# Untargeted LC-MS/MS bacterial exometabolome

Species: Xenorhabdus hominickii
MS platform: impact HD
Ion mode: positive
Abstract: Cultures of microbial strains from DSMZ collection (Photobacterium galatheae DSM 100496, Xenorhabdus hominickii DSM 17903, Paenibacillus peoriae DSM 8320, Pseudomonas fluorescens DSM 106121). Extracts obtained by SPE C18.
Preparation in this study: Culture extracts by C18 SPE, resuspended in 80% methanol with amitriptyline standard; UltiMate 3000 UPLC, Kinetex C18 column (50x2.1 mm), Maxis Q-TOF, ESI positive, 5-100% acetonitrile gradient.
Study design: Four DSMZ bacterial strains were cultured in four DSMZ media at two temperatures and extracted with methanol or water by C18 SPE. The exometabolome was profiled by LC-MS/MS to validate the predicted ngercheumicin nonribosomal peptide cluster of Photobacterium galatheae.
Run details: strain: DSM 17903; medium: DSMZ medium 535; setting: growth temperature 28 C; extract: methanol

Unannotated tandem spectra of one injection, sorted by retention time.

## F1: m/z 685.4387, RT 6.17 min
685.434 77; 549.495 7; 548.472 22; 547.469 100; 543.433 9; 520.261 17; 519.259 40; 356.209 9; 346.775 5; 280.247 11; 268.976 5; 267.873 5; 243.111 7; 230.088 14; 228.956 8; 195.069 4; 175.006 5; 128.915 7; 121.064 7; 109.058 5; 104.948 5; 95.041 5

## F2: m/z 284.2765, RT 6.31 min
284.277 100; 144.103 5; 111.038 5; 95.040 6; 88.029 14; 79.005 5; 69.017 6

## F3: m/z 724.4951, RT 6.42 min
724.498 90; 721.469 17; 687.432 8; 686.441 57; 685.438 100; 682.452 14; 681.449 30; 584.480 25; 583.474 54; 563.503 10; 562.496 13; 561.486 44; 552.492 8; 548.467 20; 535.482 17; 534.491 24; 346.776 8; 310.291 8; 242.823 9; 228.957 10; 163.977 62; 120.925 33

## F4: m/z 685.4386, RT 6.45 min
685.438 100; 682.328 5; 548.479 4; 547.471 18; 521.458 3; 520.265 9; 519.257 20; 356.204 3; 346.776 2; 337.159 3; 266.893 3; 243.112 3; 237.208 3; 230.089 6; 229.131 2; 228.954 3; 184.858 11

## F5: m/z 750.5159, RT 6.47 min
750.517 100; 748.479 12; 747.480 19; 709.476 4; 696.473 15; 695.469 36; 611.495 5; 598.489 12; 597.481 37; 577.518 7; 576.505 11; 575.495 40; 574.479 47; 520.258 4; 413.186 6; 284.795 9; 212.076 4; 185.963 4; 177.989 4; 163.975 9; 121.061 3; 120.926 11

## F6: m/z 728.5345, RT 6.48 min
725.495 12; 686.437 50; 685.437 94; 590.529 18; 589.523 27; 584.470 14; 577.506 10; 576.507 45; 575.502 85; 562.490 11; 553.503 17; 552.497 29; 536.494 9; 535.490 46; 534.484 100; 346.776 10; 310.293 19; 292.284 22; 265.234 10; 163.975 16; 120.925 11; 109.058 11

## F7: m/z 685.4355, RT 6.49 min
685.438 100; 683.484 4; 683.326 3; 682.480 3; 548.473 4; 547.469 15; 520.255 6; 519.254 13; 465.206 2; 356.213 2; 347.777 3; 346.774 5; 286.800 3; 243.110 4; 230.091 8; 184.857 4; 163.978 2; 135.080 4

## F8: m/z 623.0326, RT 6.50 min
623.032 100; 558.014 31; 541.010 8; 540.004 82; 478.972 4; 477.983 29; 475.984 10; 457.975 8; 455.980 16; 415.968 7; 413.964 9; 393.963 9; 391.966 5; 355.063 4; 354.926 4; 353.942 5; 331.939 7; 290.913 4; 184.860 10

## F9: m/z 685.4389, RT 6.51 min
685.439 100; 683.494 4; 682.487 9; 629.379 2; 548.465 3; 547.472 10; 520.260 6; 519.255 15; 507.454 2; 506.452 7; 446.702 4; 346.772 4; 329.164 2; 284.788 2; 266.869 3; 243.108 3; 242.825 2; 228.958 2; 184.858 6; 163.976 4; 80.902 2

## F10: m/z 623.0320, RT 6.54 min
623.032 100; 559.026 5; 558.013 20; 541.007 6; 540.003 90; 477.983 34; 475.985 13; 457.969 5; 455.981 15; 415.964 7; 413.971 12; 393.961 16; 352.933 4; 351.955 4; 331.943 7; 291.922 5; 289.928 5; 287.932 4; 274.914 6; 269.915 4; 223.037 5; 184.860 5

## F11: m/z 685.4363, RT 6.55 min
685.438 100; 683.495 3; 682.490 7; 548.469 2; 547.468 10; 520.256 4; 519.258 13; 510.485 2; 506.456 2; 493.468 2; 492.472 2; 347.767 2; 346.772 5; 337.087 2; 325.835 2; 284.797 3; 243.117 2; 242.833 3; 186.856 2; 184.858 6; 182.865 2; 120.925 2

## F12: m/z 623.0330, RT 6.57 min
623.033 100; 558.014 27; 541.008 11; 540.003 93; 477.985 36; 475.985 22; 455.980 21; 415.966 11; 413.963 10; 393.960 18; 355.056 5; 353.946 4; 331.940 8; 184.860 10

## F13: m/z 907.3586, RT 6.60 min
907.357 100; 887.388 1; 886.376 1; 749.490 1; 748.497 1; 727.520 2; 726.516 3; 124.048 1; 119.046 1

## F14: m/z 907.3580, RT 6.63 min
907.357 100; 903.538 1; 886.373 2; 774.518 7; 753.534 2; 749.493 2; 748.502 6; 731.486 2; 729.543 2; 728.558 3; 728.511 2; 727.519 11; 727.310 2; 726.519 27; 550.490 2; 247.146 2; 124.045 2; 101.015 1

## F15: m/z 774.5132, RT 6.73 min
774.515 100; 771.569 2; 771.500 2; 757.509 1; 756.505 2; 714.498 2; 712.521 1; 618.515 1; 603.510 6; 602.512 25; 576.491 1; 446.706 1; 443.227 1; 346.775 1; 337.096 1; 284.797 1; 194.977 4; 184.859 2; 181.969 1; 160.943 2; 107.921 2

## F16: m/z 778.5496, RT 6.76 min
778.549 100; 776.516 7; 775.518 25; 774.518 7; 604.522 2; 603.519 11; 602.511 25; 519.257 2; 366.807 1; 228.961 1; 184.856 2

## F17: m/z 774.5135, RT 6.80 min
774.515 100; 772.586 1; 757.506 4; 756.506 4; 714.494 2; 713.518 1; 609.406 1; 603.508 3; 602.515 3; 602.471 1; 577.514 1; 536.483 1; 463.214 1; 255.103 1; 242.826 2; 221.090 1; 194.974 2; 190.998 1; 184.858 2; 181.967 3; 160.950 2

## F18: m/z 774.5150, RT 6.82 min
774.513 100; 772.491 2; 771.506 2; 757.525 1; 756.509 5; 714.496 1; 712.509 1; 708.454 1; 603.512 1; 602.515 3; 558.494 1; 463.217 2; 448.710 1; 446.712 1; 339.122 2; 194.974 2; 184.862 2; 181.964 2; 160.949 1; 134.963 1; 120.927 1

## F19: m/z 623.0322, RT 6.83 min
623.032 100; 602.029 5; 558.014 32; 541.011 9; 540.002 92; 478.985 5; 477.985 29; 475.989 27; 457.979 6; 455.982 18; 415.964 12; 413.969 12; 393.961 22; 373.952 6; 351.948 10; 331.942 6; 311.930 4; 289.926 5; 287.928 4; 274.908 4; 248.953 5; 184.859 16

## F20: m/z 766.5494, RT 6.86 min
766.548 100; 709.484 1; 686.443 1; 685.432 5; 679.451 1; 678.449 1; 592.517 2; 591.512 8; 590.512 22; 589.515 1; 284.797 1; 198.944 1; 194.977 1; 184.859 1; 120.925 1; 102.085 2

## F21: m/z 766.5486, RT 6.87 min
766.548 100; 710.479 1; 685.439 3; 678.447 1; 632.522 2; 592.516 3; 591.513 11; 590.510 26; 589.517 1; 346.771 1; 194.973 1

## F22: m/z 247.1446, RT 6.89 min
184.859 11; 165.081 13; 162.968 4; 148.051 29; 125.048 5; 124.048 100; 107.017 8; 104.948 5

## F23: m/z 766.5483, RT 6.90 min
766.548 100; 632.525 1; 592.516 2; 591.514 10; 590.511 26

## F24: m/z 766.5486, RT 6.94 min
766.549 100; 709.478 1; 686.443 2; 685.440 3; 592.516 2; 591.513 13; 590.511 32; 576.533 2; 519.258 1; 198.947 1; 194.974 2

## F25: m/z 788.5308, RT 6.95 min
788.531 100; 786.544 6; 785.542 6; 785.163 3; 771.525 4; 770.508 3; 735.473 3; 734.470 13; 708.461 4; 617.538 4; 616.522 9; 588.520 2; 550.493 2; 549.473 3; 404.736 2; 284.801 2; 267.095 2; 198.947 2; 124.050 3; 123.076 2; 122.058 2

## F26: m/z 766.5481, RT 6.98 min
766.550 100; 764.491 2; 763.559 7; 709.477 2; 686.443 8; 685.439 17; 679.439 2; 678.445 2; 611.506 2; 594.544 5; 591.508 9; 590.513 27; 589.515 2; 577.523 3; 576.533 17; 575.498 2; 520.267 2; 519.255 2; 446.717 2; 324.307 5; 194.973 3; 102.083 3

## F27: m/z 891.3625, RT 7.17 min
891.362 100; 772.541 1; 712.492 2; 416.136 1; 415.134 3

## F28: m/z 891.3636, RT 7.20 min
891.365 100; 774.507 3; 773.552 4; 772.541 6; 760.511 1; 712.494 3; 669.440 2; 588.555 2; 571.464 2; 519.258 2; 416.138 2; 415.132 3; 383.219 1; 229.113 2; 184.859 2; 163.978 3; 104.950 1

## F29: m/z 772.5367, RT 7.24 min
772.536 100; 769.602 2; 769.565 1; 755.542 2; 754.524 3; 687.439 3; 686.442 2; 578.554 1; 551.480 1; 550.483 3; 429.083 1; 359.026 2; 355.054 4; 299.051 3; 284.994 1; 244.934 2; 237.090 1; 220.979 1; 194.974 6; 184.860 1; 181.964 1; 160.950 1

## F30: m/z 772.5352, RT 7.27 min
772.539 100; 769.529 6; 687.435 13; 686.438 7; 685.460 7; 600.529 9; 587.555 10; 578.540 12; 577.494 8; 576.494 13; 551.477 6; 550.477 14; 519.240 6; 477.181 6; 359.016 11; 355.056 7; 299.043 8; 279.101 7; 223.042 6; 194.976 19; 186.974 7; 184.859 7
